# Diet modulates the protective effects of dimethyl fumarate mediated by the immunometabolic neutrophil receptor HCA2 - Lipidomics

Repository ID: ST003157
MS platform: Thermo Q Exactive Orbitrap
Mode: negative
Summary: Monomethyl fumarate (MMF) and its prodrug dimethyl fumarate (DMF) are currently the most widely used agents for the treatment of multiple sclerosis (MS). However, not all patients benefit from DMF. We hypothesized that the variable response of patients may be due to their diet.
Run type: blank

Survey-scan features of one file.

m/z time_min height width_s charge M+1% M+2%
1280.474 9.85 6.1e4 6 - - -
1539.441 9.85 5.2e4 11 - - -
1471.448 9.88 6.9e4 15 - - -
1403.466 9.88 6.7e4 6 - - -
1681.440 9.88 6.4e4 8 1 81 -
1535.433 9.88 4.9e4 15 1 91 -
1250.555 9.88 3.0e4 9 - - -
1272.507 9.90 6.0e4 13 - - -
1627.464 9.90 4.4e4 17 - - -
1100.272 9.93 6.9e4 8 1 87 43
1938.064 9.96 6.7e4 9 1 107 -
1099.271 9.96 5.0e4 8 - - -
1870.078 9.99 7.9e4 11 1 102 -
1457.415 9.99 7.3e4 14 1 47 -
1420.110 9.99 7.0e4 7 1 86 -
1131.490 9.99 6.9e4 10 1 55 -
995.514 9.99 6.6e4 7 - - -
862.517 9.99 6.5e4 12 1 49 -
1335.456 9.99 6.2e4 7 - - -
859.542 9.99 6.0e4 12 - - -
1714.040 9.99 5.7e4 7 - - -
1646.054 9.99 5.7e4 7 1 113 -
2006.049 9.99 5.6e4 7 1 112 -
1267.463 9.99 5.4e4 7 - - -
907.497 9.99 5.1e4 12 - - -
821.566 9.99 5.1e4 9 - - -
1593.389 9.99 4.0e4 12 - - -
1025.530 9.99 3.5e4 12 - - -
1179.447 9.99 2.9e4 15 - - -
1244.425 9.99 2.7e4 10 - - -
930.504 10.01 7.5e4 12 1 49 -
912.509 10.01 7.0e4 12 - - -
1175.437 10.01 6.7e4 10 1 51 -
975.485 10.01 6.6e4 7 - - -
927.527 10.01 6.5e4 12 - - -
1134.466 10.01 6.0e4 12 - - -
1043.470 10.01 5.8e4 12 1 45 -
709.617 10.01 5.7e4 9 - - -
1059.445 10.01 5.7e4 10 - - -
1311.408 10.01 5.4e4 10 - - -
1525.400 10.01 5.0e4 12 - - -
791.554 10.01 4.6e4 7 - - -
980.496 10.01 4.4e4 10 - - -
839.508 10.01 4.4e4 10 - - -
1270.441 10.01 3.2e4 9 - - -
1379.397 10.01 2.9e4 14 - - -
1112.463 10.01 2.4e4 10 - - -
1066.479 10.04 7.4e4 12 - - -
1404.456 10.04 2.5e4 9 - - -
923.472 10.08 5.9e4 14 - - -
1127.435 10.08 5.5e4 10 - - -
1093.519 10.08 3.6e4 15 - - -
1603.424 10.15 2.5e4 7 - - -
734.829 10.21 5.6e4 19 - - -
612.869 10.21 5.4e4 19 - - -
530.866 10.21 3.9e4 19 - - -
408.906 10.21 2.3e4 23 - - -
1064.810 10.23 8.0e4 9 - - -
1681.439 10.23 7.3e4 10 - - -
850.818 10.23 7.2e4 10 - - -
767.583 10.23 6.1e4 8 1 54 -
564.936 10.23 5.7e4 10 - - -
1000.810 10.23 4.3e4 13 - - -
1132.794 10.23 4.2e4 13 - - -
902.836 10.23 3.9e4 9 - - -
800.860 10.23 3.5e4 15 - - -
1063.540 10.23 3.2e4 16 - - -
988.794 10.23 3.2e4 10 - - -
330.963 10.23 2.6e4 12 - - -
905.064 10.23 2.5e4 18 - - -
393.172 10.23 2.2e4 10 - - -
535.929 10.23 2.0e4 15 - - -
1106.788 10.26 8.0e4 10 - - -
918.807 10.26 6.6e4 10 - - -
633.345 10.26 6.6e4 6 - - -
666.841 10.26 6.3e4 18 - - -
311.201 10.26 5.5e4 11 - - -
1064.737 10.26 5.1e4 11 - - -
633.113 10.26 4.8e4 11 - - -
563.432 10.26 4.6e4 9 - - -
623.318 10.26 4.1e4 15 - - -
864.835 10.26 4.1e4 14 - - -
601.271 10.26 3.8e4 12 - - -
766.861 10.26 3.8e4 14 - - -
732.872 10.26 3.7e4 11 - - -
809.851 10.26 3.7e4 12 - - -
786.844 10.26 3.5e4 15 - - -
1749.432 10.26 3.4e4 15 - - -
624.868 10.26 3.4e4 14 - - -
1013.812 10.26 3.2e4 9 - - -
687.891 10.26 2.8e4 15 - - -
935.797 10.26 2.7e4 9 - - -
573.325 10.26 2.4e4 11 - - -
658.891 10.26 1.8e4 14 - - -
1132.683 10.29 7.9e4 8 1 76 66
986.792 10.29 7.3e4 12 - - -
1146.813 10.29 4.4e4 10 - - -
599.273 10.29 4.4e4 16 - - -
877.838 10.29 4.1e4 14 - - -
802.817 10.29 4.0e4 13 - - -
473.126 10.29 3.9e4 9 - - -
938.794 10.29 3.8e4 12 - - -
1199.508 10.29 3.7e4 18 - - -
752.904 10.29 3.5e4 13 - - -
739.892 10.29 3.4e4 13 - - -
870.804 10.29 3.3e4 13 - - -
748.844 10.29 3.2e4 18 - - -
888.880 10.29 3.1e4 12 - - -
326.187 10.29 3.0e4 16 - - -
932.825 10.29 2.8e4 18 - - -
884.822 10.29 2.6e4 10 - - -
768.899 10.29 2.3e4 16 - - -
409.311 10.29 2.0e4 22 - - -
543.442 10.32 6.8e4 9 1 34 -
598.854 10.32 5.5e4 29 - - -
537.399 10.32 5.2e4 14 - - -
1078.827 10.32 3.6e4 16 - - -
1054.784 10.32 3.6e4 12 - - -
834.849 10.32 3.5e4 13 - - -
956.867 10.32 2.7e4 13 - - -
514.390 10.35 6.6e4 8 1 35 -
668.315 10.38 6.1e4 8 - - -
487.381 10.47 7.9e4 11 1 32 -
503.377 10.52 2.5e4 10 1 34 -
967.434 10.62 2.1e4 13 1 58 -
810.674 10.74 3.1e4 15 1 47 -
804.581 10.76 2.6e4 20 1 50 -
411.386 10.79 1.8e4 14 1 40 -
768.547 11.10 2.2e4 17 1 45 94
471.387 11.13 4.9e4 11 1 32 -
561.456 11.13 3.1e4 11 1 41 -
535.524 11.30 7.8e4 10 1 36 9
571.501 11.30 5.2e4 10 1 41 35
830.598 11.35 3.4e4 21 1 50 20
545.461 11.38 2.9e4 9 1 41 -
487.382 11.43 2.4e4 12 1 32 -
1349.887 11.46 1.8e4 10 1 112 47
608.457 11.50 2.8e4 12 1 40 -
667.519 11.72 2.3e4 10 1 42 -
677.518 12.40 4.6e4 10 1 54 13
723.524 12.40 2.2e4 12 1 50 -
527.449 12.43 6.7e4 12 1 43 -
472.835 12.63 2.5e4 6 - - -
408.908 12.63 2.1e4 13 - - -
676.800 12.63 1.9e4 7 - - -
608.812 12.63 1.8e4 13 - - -
554.839 12.63 1.8e4 5 - - -
336.860 12.63 1.8e4 6 - - -
408.908 13.09 2.2e4 18 - - -
608.811 13.09 1.8e4 21 - - -
512.801 13.14 3.4e4 9 - - -
352.855 13.14 1.9e4 34 - - -
540.823 13.21 2.1e4 21 - - -
472.835 13.24 2.1e4 21 - - -
621.492 13.33 1.8e4 12 1 44 -
986.800 13.37 2.6e4 24 - - -
1308.992 13.37 2.0e4 9 1 92 -
622.523 13.39 6.3e4 11 1 34 34
632.552 13.39 5.8e4 11 1 42 -
918.811 13.39 3.3e4 40 1 18 -
1064.817 13.39 2.6e4 39 - - -
945.831 13.39 2.0e4 13 - - -
1000.816 13.41 2.2e4 29 - - -
1068.804 13.41 1.7e4 14 - - -
777.475 13.46 5.9e4 9 1 46 -
757.417 13.46 5.0e4 11 1 40 71
635.507 13.46 3.1e4 21 1 47 -
676.799 13.48 2.1e4 13 - - -
472.835 13.48 1.9e4 12 - - -
529.465 13.62 7.5e4 10 1 36 -
525.433 13.62 2.6e4 16 1 40 -
563.554 13.74 7.5e4 12 1 41 9
599.531 13.74 6.5e4 10 1 39 33
922.664 13.76 2.8e4 13 1 48 -
691.467 13.76 1.9e4 10 - - -
723.538 13.79 1.9e4 9 - - -
540.823 14.01 2.5e4 24 - - -
676.799 14.01 2.0e4 24 - - -
472.835 14.04 3.0e4 22 - - -
608.811 14.04 2.3e4 24 - - -
336.860 14.04 2.1e4 15 - - -
554.839 14.04 1.9e4 24 - - -
486.851 14.04 1.9e4 31 - - -
695.550 14.06 2.9e4 12 1 44 -
512.802 14.19 2.5e4 9 - - -
352.855 14.19 2.2e4 10 - - -
684.918 14.46 6.5e4 10 - - -
530.866 14.46 5.0e4 15 - - -
562.899 14.46 4.8e4 9 - - -
658.337 14.46 4.8e4 12 - - -
840.794 14.46 4.4e4 10 - - -
816.832 14.46 4.2e4 15 - - -
1122.770 14.46 4.0e4 4 - - -
722.847 14.46 3.9e4 11 - - -
888.881 14.46 3.6e4 13 - - -
1012.805 14.46 3.5e4 11 - - -
756.834 14.46 3.5e4 9 - - -
956.787 14.46 3.5e4 12 - - -
1068.799 14.46 3.3e4 10 - - -
1038.811 14.46 3.3e4 11 - - -
1054.784 14.46 3.2e4 12 - - -
799.824 14.46 3.2e4 9 - - -
772.806 14.46 3.1e4 15 - - -
536.885 14.46 2.9e4 12 - - -
868.849 14.46 2.9e4 10 - - -
906.831 14.46 2.8e4 10 - - -
836.889 14.46 2.7e4 13 - - -
910.836 14.46 2.7e4 13 - - -
706.815 14.46 2.5e4 12 - - -
1020.799 14.46 2.5e4 13 - - -
866.803 14.46 2.4e4 10 - - -
752.822 14.46 2.2e4 12 - - -
838.839 14.46 2.1e4 13 - - -
919.082 14.46 2.1e4 15 - - -
1044.757 14.46 1.7e4 19 - - -
598.855 14.49 8.0e4 13 - - -
660.872 14.49 7.8e4 10 - - -
712.890 14.49 7.7e4 8 - - -
728.861 14.49 7.5e4 10 - - -
1064.814 14.49 7.5e4 9 - - -
565.440 14.49 7.4e4 9 1 32 49
582.882 14.49 7.4e4 12 - - -
732.873 14.49 7.4e4 9 - - -
378.153 14.49 6.9e4 10 - - -
689.410 14.49 6.7e4 12 1 59 -
986.797 14.49 6.3e4 10 - - -
809.852 14.49 6.3e4 10 1 39 -
802.818 14.49 6.2e4 10 - - -
734.829 14.49 6.2e4 12 - - -
564.938 14.49 6.1e4 10 - - -
820.894 14.49 6.1e4 10 - - -
632.926 14.49 5.8e4 10 - - -
1000.812 14.49 5.7e4 10 - - -
362.167 14.49 5.7e4 10 - - -
898.829 14.49 5.7e4 9 - - -
830.839 14.49 5.6e4 9 - - -
784.830 14.49 5.5e4 10 - - -
834.851 14.49 5.4e4 10 - - -
786.846 14.49 5.4e4 12 - - -
854.834 14.49 5.2e4 8 1 32 -
694.865 14.49 5.2e4 10 - - -
769.090 14.49 4.9e4 10 - - -
1146.815 14.49 4.9e4 9 - - -
780.878 14.49 4.8e4 9 - - -
592.460 14.49 4.8e4 15 1 46 -
956.869 14.49 4.7e4 10 - - -
1013.815 14.49 4.7e4 8 - - -
848.866 14.49 4.6e4 10 - - -
990.805 14.49 4.6e4 9 - - -
934.791 14.49 4.5e4 10 - - -
687.892 14.49 4.5e4 12 - - -
679.380 14.49 4.5e4 12 - - -
752.906 14.49 4.5e4 13 - - -
970.825 14.49 4.4e4 9 - - -
966.818 14.49 4.3e4 10 - - -
604.873 14.49 4.2e4 11 - - -
408.907 14.49 4.2e4 12 - - -
596.897 14.49 4.2e4 13 - - -
558.888 14.49 4.2e4 10 - - -
326.188 14.49 4.2e4 9 - - -
770.850 14.49 4.1e4 9 - - -
528.910 14.49 4.0e4 10 - - -
624.870 14.49 4.0e4 9 - - -
379.157 14.49 4.0e4 8 - - -
852.819 14.49 3.9e4 10 - - -
821.499 14.49 3.9e4 12 - - -
755.880 14.49 3.9e4 10 - - -
776.817 14.49 3.8e4 12 - - -
646.941 14.49 3.7e4 9 - - -
824.469 14.49 3.7e4 12 - - -
663.370 14.49 3.7e4 10 - - -
595.859 14.49 3.5e4 10 - - -
1006.778 14.49 3.5e4 9 - - -
904.876 14.49 3.5e4 9 - - -
494.911 14.49 3.5e4 10 - - -
1024.855 14.49 3.5e4 9 - - -
905.065 14.49 3.4e4 9 - - -
442.894 14.49 3.3e4 10 - - -
746.889 14.49 3.3e4 12 - - -
1124.774 14.49 3.3e4 12 - - -
1081.798 14.49 3.3e4 10 - - -
544.882 14.49 3.2e4 13 - - -
309.174 14.49 3.1e4 12 - - -
679.849 14.49 3.1e4 4 - - -
714.929 14.49 3.1e4 13 - - -
340.203 14.49 3.1e4 12 - - -
916.853 14.49 3.0e4 9 - - -
960.798 14.49 3.0e4 12 - - -
814.876 14.49 3.0e4 9 - - -
944.814 14.49 2.8e4 12 - - -
876.828 14.49 2.7e4 12 - - -
527.872 14.49 2.7e4 10 - - -
688.845 14.49 2.7e4 10 - - -
824.821 14.49 2.6e4 12 - - -
572.854 14.49 2.6e4 13 - - -
969.798 14.49 2.6e4 13 - - -
568.842 14.49 2.5e4 12 - - -
265.148 14.49 2.5e4 10 - - -
844.854 14.49 2.5e4 11 - - -
1102.792 14.49 2.4e4 9 - - -
682.857 14.49 2.4e4 15 - - -
460.332 14.49 2.3e4 16 - - -
1092.847 14.49 2.3e4 12 - - -
733.833 14.49 2.3e4 12 - - -
938.794 14.49 2.2e4 12 - - -
556.882 14.49 2.2e4 13 - - -
973.054 14.49 2.2e4 17 - - -
774.859 14.49 2.2e4 15 - - -
306.919 14.49 2.2e4 13 - - -
1105.774 14.49 2.1e4 16 - - -
974.815 14.49 2.1e4 12 - - -
910.778 14.49 2.1e4 12 - - -
730.823 14.49 2.0e4 13 - - -
490.901 14.49 2.0e4 12 - - -
333.939 14.49 1.9e4 15 - - -
758.870 14.49 1.8e4 16 - - -
650.869 14.51 8.0e4 10 - - -
592.886 14.51 7.4e4 10 - - -
514.894 14.51 7.4e4 10 - - -
762.852 14.51 7.0e4 8 - - -
932.824 14.51 6.2e4 9 - - -
626.876 14.51 6.0e4 9 - - -
766.862 14.51 6.0e4 12 - - -
664.885 14.51 5.8e4 10 - - -
1132.799 14.51 5.5e4 8 - - -
680.857 14.51 5.5e4 15 - - -
672.861 14.51 5.4e4 8 - - -
740.850 14.51 5.0e4 10 - - -
800.861 14.51 4.8e4 9 - - -
1034.804 14.51 4.4e4 13 - - -
748.845 14.51 4.4e4 15 - - -
945.826 14.51 4.2e4 10 1 73 -
892.809 14.51 4.2e4 10 - - -
704.817 14.51 4.1e4 10 - - -
640.841 14.51 4.1e4 8 - - -
988.791 14.51 4.1e4 9 - - -
548.942 14.51 4.0e4 12 - - -
710.364 14.51 3.8e4 13 - - -
636.829 14.51 3.8e4 10 - - -
877.839 14.51 3.8e4 12 - - -
409.312 14.51 3.7e4 12 - - -
680.384 14.51 3.7e4 8 - - -
708.830 14.51 3.5e4 12 - - -
926.807 14.51 3.5e4 12 - - -
870.806 14.51 3.4e4 12 - - -
398.951 14.51 3.4e4 9 - - -
774.802 14.51 3.3e4 12 - - -
644.903 14.51 3.3e4 10 - - -
297.153 14.51 3.1e4 12 - - -
611.863 14.51 3.1e4 8 - - -
908.782 14.51 3.1e4 12 - - -
663.848 14.51 3.0e4 13 - - -
888.798 14.51 3.0e4 10 - - -
353.200 14.51 2.9e4 10 - - -
820.811 14.51 2.7e4 13 - - -
828.833 14.51 2.7e4 11 - - -
578.953 14.51 2.7e4 10 - - -
978.767 14.51 2.6e4 15 - - -
330.964 14.51 2.6e4 10 - - -
706.873 14.51 2.6e4 12 - - -
808.840 14.51 2.6e4 12 - - -
867.812 14.51 2.6e4 10 - - -
618.888 14.51 2.5e4 13 - - -
858.821 14.51 2.5e4 10 - - -
984.842 14.51 2.4e4 12 - - -
850.904 14.51 2.4e4 12 - - -
690.883 14.51 2.3e4 12 - - -
960.446 14.51 2.3e4 54 - - -
692.857 14.51 2.3e4 12 - - -
782.915 14.51 2.3e4 15 - - -
936.839 14.51 2.2e4 16 - - -
441.089 14.51 2.2e4 15 - - -
1268.769 14.51 2.2e4 15 - - -
460.923 14.51 2.1e4 12 - - -
467.448 14.51 2.1e4 38 - - -
798.814 14.51 2.1e4 13 - - -
638.826 14.51 2.0e4 13 - - -
684.833 14.51 2.0e4 15 - - -
473.283 14.51 1.9e4 13 - - -
1024.777 14.51 1.9e4 13 - - -
640.892 14.51 1.9e4 12 - - -
500.853 14.51 1.9e4 13 - - -
1058.797 14.51 1.9e4 11 - - -
918.890 14.51 1.8e4 13 - - -
312.172 14.51 1.8e4 13 - - -
562.921 14.51 1.8e4 12 - - -
666.842 14.55 6.5e4 12 - - -
394.891 14.55 5.3e4 13 - - -
700.913 14.55 4.5e4 15 - - -
889.716 14.55 4.1e4 9 - - -
902.840 14.55 3.9e4 12 - - -
1200.787 14.55 3.2e4 12 - - -
768.901 14.55 3.1e4 15 - - -
673.399 14.55 3.0e4 10 - - -
754.863 14.55 2.8e4 13 - - -
760.845 14.55 2.7e4 12 - - -
826.856 14.55 2.7e4 13 - - -
662.871 14.55 2.5e4 12 - - -
891.856 14.55 2.4e4 13 - - -
594.883 14.55 2.3e4 12 - - -
